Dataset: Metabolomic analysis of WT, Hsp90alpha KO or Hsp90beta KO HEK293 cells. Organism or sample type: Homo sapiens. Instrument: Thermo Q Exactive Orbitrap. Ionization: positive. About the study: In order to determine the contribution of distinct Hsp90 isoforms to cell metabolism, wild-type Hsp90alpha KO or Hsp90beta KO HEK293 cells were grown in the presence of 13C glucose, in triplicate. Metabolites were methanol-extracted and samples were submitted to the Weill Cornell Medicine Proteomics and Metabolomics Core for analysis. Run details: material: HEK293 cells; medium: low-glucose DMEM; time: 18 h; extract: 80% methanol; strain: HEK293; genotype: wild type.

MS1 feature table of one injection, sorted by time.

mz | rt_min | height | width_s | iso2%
124.076 | 11.98 | 6.7e4 | 13 | -
313.163 | 11.98 | 6.6e4 | 10 | -
170.096 | 11.98 | 6.4e4 | 372 | -
452.133 | 11.98 | 6.1e4 | 16 | -
856.137 | 11.98 | 5.9e4 | 7 | -
125.090 | 11.98 | 5.2e4 | 38 | -
472.138 | 11.98 | 3.3e4 | 12 | -
475.160 | 12.00 | 2.1e5 | 16 | -
325.102 | 12.00 | 1.9e5 | 13 | -
950.667 | 12.00 | 1.8e5 | 8 | -
70.456 | 12.00 | 1.6e5 | 11 | -
478.159 | 12.00 | 1.2e5 | 16 | -
271.116 | 12.00 | 1.1e5 | 13 | -
541.095 | 12.00 | 9.9e4 | 13 | -
475.075 | 12.00 | 9.8e4 | 18 | -
745.648 | 12.00 | 8.5e4 | 7 | -
70.455 | 12.00 | 7.4e4 | 10 | -
320.075 | 12.00 | 6.6e4 | 14 | -
847.628 | 12.00 | 6.4e4 | 7 | -
199.181 | 12.00 | 6.3e4 | 23 | -
198.037 | 12.00 | 6.0e4 | 11 | -
536.164 | 12.00 | 5.9e4 | 5 | -
275.051 | 12.00 | 5.7e4 | 11 | -
267.097 | 12.00 | 4.9e4 | 16 | -
308.081 | 12.00 | 2.6e4 | 10 | -
184.048 | 12.02 | 1.5e5 | 12 | -
739.632 | 12.02 | 1.5e5 | 7 | -
123.979 | 12.02 | 1.4e5 | 13 | -
458.153 | 12.02 | 1.2e5 | 12 | -
328.053 | 12.02 | 1.1e5 | 16 | -
165.006 | 12.02 | 1.1e5 | 10 | -
342.069 | 12.02 | 9.5e4 | 16 | -
202.071 | 12.02 | 9.3e4 | 20 | -
747.114 | 12.02 | 7.4e4 | 6 | -
128.143 | 12.02 | 6.8e4 | 361 | -
133.074 | 12.02 | 6.4e4 | 10 | -
139.050 | 12.02 | 6.3e4 | 333 | -
152.021 | 12.02 | 6.1e4 | 7 | -
164.143 | 12.02 | 5.0e4 | 79 | -
247.047 | 12.02 | 5.0e4 | 11 | -
486.088 | 12.02 | 2.9e4 | 8 | -
122.995 | 12.04 | 1.6e5 | 12 | -
205.155 | 12.04 | 1.1e5 | 14 | -
167.045 | 12.04 | 9.2e4 | 10 | -
951.168 | 12.04 | 8.8e4 | 7 | -
468.120 | 12.04 | 7.3e4 | 10 | -
953.145 | 12.04 | 5.8e4 | 6 | -
98.000 | 12.04 | 4.3e4 | 8 | -
147.079 | 12.04 | 2.8e4 | 7 | -
753.102 | 12.04 | 2.7e4 | 7 | -
644.088 | 12.06 | 2.6e5 | 14 | -
536.078 | 12.06 | 1.6e5 | 13 | -
405.068 | 12.06 | 1.2e5 | 16 | -
416.117 | 12.06 | 9.7e4 | 12 | -
204.123 | 12.06 | 5.5e4 | 343 | -
367.077 | 12.06 | 5.2e4 | 12 | -
239.031 | 12.06 | 4.8e4 | 8 | -
79.352 | 12.06 | 3.7e4 | 8 | -
71.006 | 12.06 | 3.0e4 | 8 | -
83.062 | 12.06 | 2.9e4 | 7 | -
262.103 | 12.08 | 3.7e5 | 18 | -
855.123 | 12.08 | 9.7e4 | 11 | -
175.144 | 12.08 | 8.8e4 | 18 | -
329.056 | 12.08 | 6.5e4 | 13 | -
143.081 | 12.08 | 6.5e4 | 362 | -
618.164 | 12.08 | 5.7e4 | 12 | -
420.259 | 12.08 | 5.2e4 | 175 | -
218.139 | 12.08 | 4.2e4 | 48 | -
282.109 | 12.08 | 4.2e4 | 11 | -
539.089 | 12.08 | 3.6e4 | 6 | -
432.050 | 12.10 | 3.0e5 | 14 | -
280.102 | 12.10 | 8.5e4 | 19 | -
347.086 | 12.10 | 8.0e4 | 17 | -
125.107 | 12.10 | 5.6e4 | 35 | -
473.140 | 12.10 | 3.9e4 | 10 | -
615.154 | 12.12 | 1.6e5 | 14 | -
641.078 | 12.12 | 1.4e5 | 13 | -
390.139 | 12.12 | 1.0e5 | 12 | -
628.125 | 12.12 | 9.5e4 | 12 | -
197.165 | 12.12 | 8.4e4 | 368 | -
484.276 | 12.12 | 8.4e4 | 12 | -
81.520 | 12.12 | 4.3e4 | 7 | -
827.148 | 12.12 | 4.1e4 | 11 | -
279.159 | 12.12 | 3.9e4 | 16 | -
238.092 | 12.12 | 3.9e4 | 7 | -
611.098 | 12.14 | 3.0e5 | 12 | -
630.132 | 12.14 | 2.5e5 | 12 | -
619.125 | 12.14 | 2.1e5 | 14 | 19
631.135 | 12.14 | 1.7e5 | 12 | -
247.094 | 12.14 | 1.7e5 | 7 | -
824.140 | 12.14 | 1.4e5 | 11 | -
642.082 | 12.14 | 9.6e4 | 14 | -
633.141 | 12.14 | 7.8e4 | 10 | -
250.092 | 12.14 | 7.4e4 | 10 | -
602.183 | 12.14 | 5.9e4 | 7 | -
288.065 | 12.14 | 5.7e4 | 7 | -
138.066 | 12.14 | 5.0e4 | 72 | -
102.124 | 12.14 | 4.6e4 | 12 | -
620.170 | 12.14 | 3.9e4 | 7 | -
564.675 | 12.14 | 3.9e4 | 13 | -
